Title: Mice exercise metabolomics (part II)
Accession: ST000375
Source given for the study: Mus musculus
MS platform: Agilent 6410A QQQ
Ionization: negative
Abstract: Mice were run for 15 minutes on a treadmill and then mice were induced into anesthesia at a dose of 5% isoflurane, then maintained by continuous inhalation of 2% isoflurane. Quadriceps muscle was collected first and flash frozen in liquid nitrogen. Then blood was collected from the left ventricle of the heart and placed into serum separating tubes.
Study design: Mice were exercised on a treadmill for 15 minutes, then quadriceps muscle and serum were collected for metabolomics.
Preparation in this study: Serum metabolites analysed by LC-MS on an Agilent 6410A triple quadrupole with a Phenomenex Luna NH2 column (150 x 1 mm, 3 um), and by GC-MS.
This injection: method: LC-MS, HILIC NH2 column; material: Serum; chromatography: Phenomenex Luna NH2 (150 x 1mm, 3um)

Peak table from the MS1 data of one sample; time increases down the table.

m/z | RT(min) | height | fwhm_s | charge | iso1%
174.063 | 34.47 | 8.0e2 | 24 | - | -
274.058 | 34.48 | 1.3e3 | 7 | - | -
284.270 | 34.48 | 9.9e2 | 7 | - | -
286.108 | 34.50 | 8.0e2 | 9 | - | -
259.922 | 34.50 | 7.7e2 | 15 | - | -
280.987 | 34.50 | 7.7e2 | 14 | - | -
332.922 | 34.50 | 7.4e2 | 9 | - | -
253.021 | 34.50 | 7.1e2 | 9 | - | -
175.165 | 34.50 | 7.1e2 | 62 | - | -
487.299 | 34.52 | 7.8e2 | 5 | - | -
794.945 | 34.53 | 8.3e2 | 8 | - | -
291.104 | 34.53 | 7.2e2 | 10 | - | -
345.088 | 34.55 | 9.4e2 | 8 | - | -
285.047 | 34.57 | 8.0e2 | 8 | - | -
230.986 | 34.60 | 1.0e3 | 11 | - | -
280.984 | 34.60 | 8.4e2 | 12 | - | -
199.806 | 34.60 | 7.5e2 | 76 | - | -
327.023 | 34.60 | 6.9e2 | 33 | - | -
281.248 | 34.68 | 6.9e2 | 6 | - | -
253.022 | 34.70 | 7.6e2 | 8 | - | -
271.085 | 34.73 | 1.1e3 | 7 | - | -
92.930 | 34.75 | 8.7e2 | 15 | - | -
176.983 | 34.75 | 7.4e2 | 14 | - | -
347.095 | 34.75 | 7.0e2 | 21 | - | -
209.068 | 34.78 | 1.4e3 | 11 | - | -
284.267 | 34.78 | 8.2e2 | 15 | - | -
257.822 | 34.88 | 7.8e2 | 39 | - | -
185.154 | 34.93 | 7.6e2 | 16 | - | -
